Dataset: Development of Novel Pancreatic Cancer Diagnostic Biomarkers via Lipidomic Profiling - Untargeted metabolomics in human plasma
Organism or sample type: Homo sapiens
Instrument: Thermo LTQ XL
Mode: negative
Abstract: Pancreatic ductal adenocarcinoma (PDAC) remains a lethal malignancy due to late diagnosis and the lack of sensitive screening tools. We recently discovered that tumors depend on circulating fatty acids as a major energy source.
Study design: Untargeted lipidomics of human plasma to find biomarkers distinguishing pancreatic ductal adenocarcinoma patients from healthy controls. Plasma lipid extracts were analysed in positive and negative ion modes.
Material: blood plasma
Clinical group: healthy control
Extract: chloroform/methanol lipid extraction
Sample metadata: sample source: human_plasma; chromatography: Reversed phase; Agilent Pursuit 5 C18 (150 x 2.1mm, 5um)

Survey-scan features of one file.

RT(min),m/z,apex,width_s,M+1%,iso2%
0.15,89.0,4.3e4,5,-,-
0.15,157.0,3.8e4,6,-,-
0.20,306.9,3.9e4,6,-,-
0.31,89.0,4.3e4,6,-,-
0.33,97.0,5.0e4,22,-,-
0.38,157.0,4.0e4,9,-,-
0.46,384.9,4.1e4,12,-,-
0.47,91.0,2.4e5,4,-,-
0.48,157.0,4.0e4,10,-,-
0.69,91.0,2.1e5,8,-,-
0.69,97.0,5.0e4,27,-,-
0.90,157.0,3.8e4,8,-,-
0.96,91.0,3.4e5,4,-,-
0.98,384.9,5.4e4,27,-,-
1.05,173.1,4.3e4,7,-,-
1.13,160.8,6.2e5,4,-,-
1.13,162.8,5.9e5,4,-,-
1.13,154.9,2.0e5,3,-,-
1.13,164.9,2.0e5,3,-,-
1.16,150.9,1.2e6,5,-,-
1.16,152.9,1.1e6,5,-,-
1.16,210.8,7.1e5,5,-,-
1.16,208.8,5.7e5,5,-,-
1.16,154.9,3.9e5,4,-,-
1.16,212.8,3.3e5,4,-,-
1.17,268.8,9.3e5,5,-,-
1.17,266.8,5.7e5,5,-,-
1.17,270.8,5.7e5,5,-,-
1.18,94.9,1.4e6,9,-,-
1.18,92.9,1.1e6,10,-,-
1.19,215.0,2.8e6,16,-,-
1.19,217.0,9.0e5,16,-,-
1.21,218.9,3.2e5,7,-,-
1.21,278.8,2.5e5,3,-,-
1.22,220.9,2.8e5,9,-,-
1.25,225.1,1.3e6,11,-,-
1.25,187.0,6.1e5,12,-,-
1.25,209.1,4.7e5,10,-,-
1.25,228.9,3.6e5,10,-,-
1.26,103.0,1.7e6,11,-,-
1.26,105.0,5.7e5,11,-,-
1.26,91.0,3.9e5,21,-,-
1.26,230.9,2.2e5,8,-,-
1.27,179.1,1.6e6,11,-,-
1.28,170.9,4.0e5,10,-,-
1.31,199.0,2.5e5,9,-,-
1.33,113.0,2.0e6,10,-,-
1.33,238.9,3.9e5,9,-,-
1.33,249.0,3.0e5,6,-,-
1.33,296.9,1.7e5,2,-,-
1.34,181.0,3.8e5,7,-,-
1.34,157.0,1.9e5,5,-,-
1.38,147.0,1.9e5,4,-,-
1.39,89.0,2.5e5,10,-,-
1.41,167.0,2.6e5,7,-,-
1.41,268.9,2.5e5,17,-,-
1.41,210.8,2.4e5,16,-,-
1.42,266.8,1.6e5,5,-,-
1.42,270.8,1.6e5,4,-,-
1.45,150.9,4.4e5,18,-,-
1.45,152.9,4.2e5,17,-,-
1.46,164.8,3.0e5,37,-,-
1.48,160.8,9.8e5,34,-,-
1.48,162.8,8.9e5,37,-,-
1.48,367.2,6.1e5,3,-,-
1.48,197.8,5.8e5,37,-,-
1.56,195.8,4.5e5,27,-,-
1.56,369.2,3.3e5,9,-,-
1.56,199.8,2.8e5,37,-,-
1.85,412.2,8.0e5,21,21,-
1.90,420.2,2.8e6,11,23,-
1.90,410.2,2.6e6,22,22,-
1.90,374.2,3.7e5,11,-,-
1.95,239.1,2.1e5,7,-,-
1.96,344.0,1.4e5,95,-,-
2.09,105.0,8.7e4,5,-,-
2.10,271.8,1.0e5,15,-,-
2.11,164.9,9.1e4,6,-,-
2.14,269.8,9.9e4,21,-,-
2.14,233.9,8.5e4,8,-,-
2.19,329.2,2.7e5,9,-,-
2.22,293.2,7.1e5,9,17,-
2.22,351.1,8.9e4,2,-,-
2.23,191.1,2.9e5,8,-,-
2.38,154.9,6.3e4,24,-,-
2.42,255.8,1.5e5,38,-,-
2.42,257.8,1.5e5,36,-,-
2.42,411.2,6.8e4,7,-,-
2.48,219.8,1.5e5,35,-,-
2.48,221.8,9.9e4,20,-,-
2.53,228.9,5.4e4,2,-,-
2.66,267.1,1.2e5,8,-,-
2.68,232.9,5.4e4,27,-,-
2.70,89.0,6.1e4,5,-,-
2.74,113.0,1.1e6,74,-,-
2.74,103.0,5.0e5,70,-,-
2.74,335.2,1.9e5,11,-,-
2.74,105.0,1.7e5,60,-,-
2.74,213.0,1.4e5,110,-,-
2.74,169.0,8.5e4,44,-,-
2.74,228.9,7.8e4,27,-,-
2.82,265.1,3.3e5,10,-,-
2.82,175.0,2.6e5,53,-,-
2.82,164.9,1.5e5,56,-,-
2.88,170.9,1.5e5,36,-,-
2.88,233.2,2.3e5,8,-,-
2.93,91.0,3.3e5,10,-,-
2.93,238.9,1.3e5,35,-,-
2.93,242.9,8.2e4,35,-,-
2.93,159.0,5.8e4,10,-,-
2.94,173.1,7.3e4,36,-,-
2.99,250.2,6.3e4,4,-,-
3.00,155.0,4.4e4,5,-,-
3.06,395.2,1.3e5,7,-,-
3.09,405.2,1.4e5,6,-,-
3.09,321.2,9.5e4,6,-,-
3.09,311.2,9.5e4,10,-,-
3.12,239.1,1.2e5,7,-,-
3.28,391.3,6.1e6,6,26,3
3.28,427.3,1.4e6,5,23,-
3.28,429.3,4.5e5,5,24,-
3.28,459.3,3.5e5,6,-,-
3.28,449.3,2.7e5,6,-,-
3.28,454.3,1.2e5,3,-,-
3.34,395.2,3.5e5,7,24,28
3.34,405.2,2.1e5,6,-,-
3.34,325.2,9.9e4,10,-,-
3.35,293.2,1.3e5,5,-,-
3.37,295.2,4.6e5,7,18,-
3.37,293.2,3.0e5,7,-,-
3.37,105.0,9.0e4,20,-,-
3.37,311.2,8.8e4,4,-,-
3.38,437.3,8.5e4,5,-,-
3.41,250.1,7.9e5,7,15,-
3.45,343.2,3.7e5,10,23,-
3.46,317.2,3.5e5,6,19,-
3.50,181.0,2.2e5,72,-,-
3.50,249.0,1.6e5,24,-,-
3.50,238.9,1.1e5,19,-,-
3.50,170.9,9.6e4,15,-,-
3.50,242.9,6.9e4,10,-,-
3.50,344.0,6.8e4,18,-,-
3.51,323.2,6.9e5,4,-,-
3.51,313.1,3.7e5,4,-,-
3.51,277.2,1.5e5,5,-,-
3.51,315.1,1.3e5,4,-,-
3.51,297.2,7.6e4,7,-,-
3.55,339.2,1.0e5,8,-,-
3.59,345.2,9.4e4,6,-,-
3.61,321.2,1.1e5,9,-,-
3.66,257.2,8.2e4,26,-,-
3.66,243.2,6.9e4,10,-,-
3.69,502.3,9.2e4,3,-,-
3.70,512.3,5.8e5,5,24,-
3.70,586.3,2.1e5,5,33,-
3.72,498.3,9.9e4,4,-,-
3.72,169.0,6.0e4,40,-,-
3.74,562.3,9.3e4,5,-,-
3.75,319.2,1.7e6,5,21,-
3.75,387.2,1.9e5,5,-,-
3.75,355.2,1.7e5,4,-,-
3.75,301.2,8.0e4,2,-,-
3.79,321.2,7.5e4,4,-,-
3.80,317.2,3.1e5,5,-,-
3.82,473.3,9.9e5,5,30,-
3.83,538.3,5.5e5,5,27,-
3.83,343.2,1.5e5,4,-,-
3.83,378.2,9.9e4,4,-,-
3.83,528.3,6.9e4,3,-,-
3.83,269.2,5.0e4,3,-,-
3.88,341.2,1.3e5,5,-,-
3.91,249.1,1.6e5,4,-,-
3.93,612.3,2.0e5,5,35,-
3.93,285.2,8.6e4,31,-,-
3.95,588.3,3.7e5,5,29,-
3.95,524.3,2.7e5,5,28,28
3.96,599.3,7.5e4,4,-,-
3.97,500.3,2.4e5,5,24,-
3.99,564.3,1.6e6,6,29,6
3.99,295.2,6.3e4,3,-,-
4.01,554.3,8.8e4,6,-,-
4.02,476.3,4.8e5,5,24,-
4.02,632.3,4.7e4,4,-,-
4.05,346.2,6.2e4,3,-,-
4.08,379.2,3.6e5,4,17,-
4.08,333.2,9.2e4,4,-,-
4.08,608.3,7.1e4,8,-,-
4.10,369.2,5.0e4,2,-,-
4.11,257.2,5.2e4,8,-,-
4.11,145.1,4.5e4,8,-,-
4.11,187.1,4.4e4,8,-,-
4.12,173.1,8.2e4,47,-,-
4.12,181.0,6.6e4,8,-,-
4.14,590.3,1.2e5,4,-,-
4.15,566.3,1.3e5,4,-,-
4.16,530.3,1.3e5,14,-,-
4.16,271.2,9.3e4,7,-,-
4.16,532.3,3.9e4,5,-,-
4.19,250.1,8.0e4,30,-,-
4.19,480.3,4.5e4,5,-,-
4.20,540.3,3.3e6,7,28,5
4.20,103.0,4.0e4,2,-,-
4.22,452.3,2.8e5,5,22,-
4.24,531.3,3.2e4,6,-,-
4.26,339.2,4.3e5,4,23,-
4.29,297.2,1.5e5,5,-,-
4.30,566.3,1.4e6,5,29,5
4.30,478.3,1.9e5,4,25,-
4.30,556.3,8.1e4,5,-,-
4.32,634.3,4.9e4,4,-,-
4.33,301.2,4.0e5,4,21,-
4.34,313.3,6.5e4,8,-,-
4.35,271.2,9.8e5,4,16,-
4.38,277.2,9.6e4,4,-,-
4.40,436.3,4.5e5,4,23,-
4.40,524.3,1.9e5,5,-,-
4.40,465.3,7.7e4,7,-,-
4.40,344.0,3.4e4,4,-,-
4.42,169.0,4.1e4,7,-,-
4.44,297.2,9.9e4,6,-,-
4.44,554.3,9.9e4,5,-,-
4.45,187.1,4.4e4,18,-,-
4.48,462.3,1.5e5,4,-,-
4.48,438.3,1.2e5,4,-,-
4.48,181.0,1.2e5,20,-,-
4.48,249.0,8.5e4,17,-,-
4.49,526.3,1.5e5,5,-,-
4.50,113.0,6.1e5,20,-,-
4.50,103.0,6.9e4,16,-,-
4.51,479.4,8.6e4,8,-,-
4.51,735.6,5.4e4,2,-,-
4.52,745.6,6.3e4,6,-,-
4.53,327.2,2.0e6,4,24,-
4.53,363.2,1.1e5,4,-,-
4.53,283.2,1.1e5,4,-,-
4.53,395.2,1.0e5,4,-,-
4.57,669.6,1.2e5,8,-,-
4.57,659.5,9.9e4,8,-,-
4.57,552.4,8.2e4,2,-,-
4.60,303.2,8.6e5,5,23,-
4.62,359.3,1.1e5,2,-,-
4.63,465.3,2.9e5,8,32,-
4.63,313.3,1.3e5,22,-,-
4.63,396.2,9.2e4,4,-,-
4.64,299.3,2.0e5,4,-,-
4.64,341.3,1.4e5,6,-,-
4.64,327.3,1.3e5,13,-,-
4.64,445.3,7.0e4,6,-,-
4.65,279.2,8.9e5,3,20,-
4.65,363.2,1.7e5,4,-,-
4.65,325.2,1.0e5,2,-,-
4.67,480.3,3.0e5,5,25,-
4.68,568.4,1.6e6,5,28,5
4.69,329.2,8.5e4,4,-,-
4.70,744.4,1.3e5,5,40,-
4.70,558.3,6.7e4,4,-,-
4.71,250.1,4.3e4,9,-,-
4.73,169.0,4.2e4,10,-,-
4.75,91.0,5.3e4,11,-,-
4.75,325.3,3.7e4,4,-,-
4.79,329.2,9.2e4,4,-,-
4.79,187.1,4.7e4,9,-,-
4.79,159.1,3.5e4,6,-,-
4.79,201.1,3.4e4,7,-,-
4.81,145.1,4.0e4,7,-,-
4.81,507.4,3.1e4,4,-,-
4.81,229.2,2.8e4,6,-,-
4.82,173.1,8.2e4,12,-,-
4.82,344.0,3.3e4,7,-,-
4.84,299.3,3.1e5,6,19,-
4.87,464.3,4.2e5,4,-,-
4.87,441.4,1.8e5,5,30,-
4.87,596.3,5.4e4,3,-,-
4.87,580.3,4.8e4,2,-,-
4.88,181.0,1.4e5,16,-,-
4.88,297.2,8.3e4,7,-,-
4.89,327.3,2.5e5,5,-,-
4.89,313.3,7.4e4,13,-,-
4.89,305.2,6.3e4,5,-,-
4.90,255.2,3.5e5,4,17,-
4.90,301.2,8.8e4,4,-,-
4.91,339.2,6.6e4,4,-,-
4.92,327.3,3.3e5,4,21,-
4.92,355.3,1.4e5,14,-,-
4.92,249.0,9.0e4,17,-,-
4.92,293.2,5.6e4,19,-,-
4.92,353.3,5.2e4,5,-,-
4.93,325.3,2.2e5,5,-,-
4.96,473.3,6.1e4,2,-,-
4.97,331.3,1.0e5,4,-,-
4.97,409.4,7.9e4,5,-,-
4.98,281.2,1.2e6,5,18,-
4.98,317.2,1.1e5,3,-,-
4.98,563.5,5.5e4,2,-,-
4.99,113.0,6.7e5,24,-,-
4.99,327.3,2.4e5,5,-,-
4.99,369.3,1.2e5,15,-,-
4.99,365.2,9.9e4,7,-,-
4.99,425.4,9.4e4,5,-,-
4.99,383.4,7.6e4,15,-,-
4.99,391.2,5.8e4,4,-,-
5.01,397.4,2.3e5,5,24,-
5.01,393.3,1.1e5,9,-,-
5.01,344.3,7.7e4,4,-,-
5.04,257.2,4.1e4,4,-,-
5.04,299.3,4.1e4,4,-,-
5.04,243.2,4.0e4,4,-,-
5.05,201.1,5.5e4,7,-,-
5.06,173.1,1.6e5,6,-,-
5.06,187.1,8.4e4,7,-,-
5.06,145.1,7.1e4,5,-,-
5.06,159.1,6.1e4,5,-,-
5.06,229.2,5.5e4,6,-,-
5.12,377.3,4.8e4,4,-,-
5.13,564.3,8.1e5,6,35,7
5.13,346.2,7.8e5,6,18,-
5.13,387.3,9.9e4,5,-,-
5.13,828.5,3.8e4,4,-,-
5.13,610.3,3.6e4,3,-,-
5.13,103.0,3.3e4,11,-,-
5.15,169.0,3.9e4,25,-,-
5.16,344.0,2.9e4,11,-,-
5.22,409.3,7.5e4,4,-,-
5.22,840.5,2.7e4,5,-,-
5.24,411.4,9.9e4,5,30,-
5.24,215.2,2.1e4,10,-,-
5.24,131.1,2.1e4,10,-,-
5.24,243.2,1.9e4,5,-,-
5.26,229.2,2.8e4,15,-,-
5.29,834.5,4.2e4,5,47,-
5.29,91.0,3.2e4,10,-,-
5.30,658.5,7.5e4,5,39,-
5.30,155.0,2.4e4,5,-,-
5.32,250.1,6.8e4,15,-,-
5.33,818.6,1.2e5,7,43,-
5.33,103.0,2.3e4,6,-,-
5.34,430.4,2.3e4,3,-,-
5.39,491.3,1.4e5,5,41,-
5.44,411.4,8.6e4,9,-,-
5.46,283.3,7.6e5,5,20,-
5.46,367.2,4.1e5,6,16,-
5.46,329.3,1.7e5,5,-,-
5.46,393.2,9.1e4,7,-,-
5.46,397.4,7.2e4,15,-,-
5.46,370.3,6.7e4,6,-,-
5.46,567.5,5.1e4,3,-,-
5.46,341.3,4.7e4,6,-,-
5.46,425.4,4.6e4,4,-,-
5.47,355.3,7.3e4,13,-,-
5.48,117.0,4.9e4,6,-,-
5.48,299.3,3.5e4,16,-,-
5.49,457.2,5.5e4,2,-,-
5.50,353.3,5.4e5,5,25,-
5.50,383.4,8.4e4,15,-,-
5.50,309.3,8.1e4,2,-,-
5.50,293.2,6.2e4,16,-,-
5.50,285.2,4.1e4,9,-,-
5.51,215.2,4.7e4,8,-,-
5.51,257.2,4.5e4,11,-,-
5.52,187.1,9.2e4,4,-,-
5.52,201.1,6.9e4,8,-,-
5.52,229.2,5.7e4,9,-,-
5.52,243.2,4.8e4,9,-,-
5.52,193.0,4.4e4,4,-,-
5.52,321.3,3.4e4,4,-,-
5.53,173.1,1.6e5,7,-,-
5.53,159.1,5.7e4,6,-,-
5.53,145.1,5.5e4,7,-,-
5.55,523.4,3.1e4,2,-,-
5.60,369.3,8.5e4,15,-,-
5.60,341.3,2.8e4,5,-,-
5.61,139.0,4.9e4,5,-,-
5.62,117.0,6.5e4,8,-,-
5.62,344.0,4.5e4,36,-,-
5.62,165.0,4.3e4,6,-,-
5.62,115.2,3.0e4,3,-,-
5.63,885.5,8.0e4,9,-,-
5.66,213.0,5.3e4,127,-,-
5.66,886.5,4.5e4,8,-,-
5.66,103.0,3.5e4,10,-,-
5.68,842.6,2.2e4,4,-,-
5.69,717.5,3.0e4,5,-,-
5.73,861.5,2.6e4,8,-,-
5.79,169.0,4.9e4,105,-,-
5.79,257.2,1.7e4,7,-,-
5.84,846.6,5.2e4,8,54,-
5.85,686.5,3.3e4,5,-,-
5.85,239.1,1.7e4,8,-,-
5.90,215.2,2.1e4,24,-,-
5.91,159.1,3.1e4,39,-,-
5.93,257.2,1.7e4,13,-,-
5.97,381.3,1.9e4,3,-,-
5.98,138.0,2.6e4,58,-,-
5.98,157.0,1.9e4,13,-,-
5.98,115.2,1.7e4,26,-,-
5.98,271.2,1.6e4,20,-,-
5.99,187.1,3.8e4,26,-,-
6.01,173.1,7.5e4,38,-,-
6.02,145.1,3.4e4,39,-,-
6.05,131.1,2.0e4,60,-,-
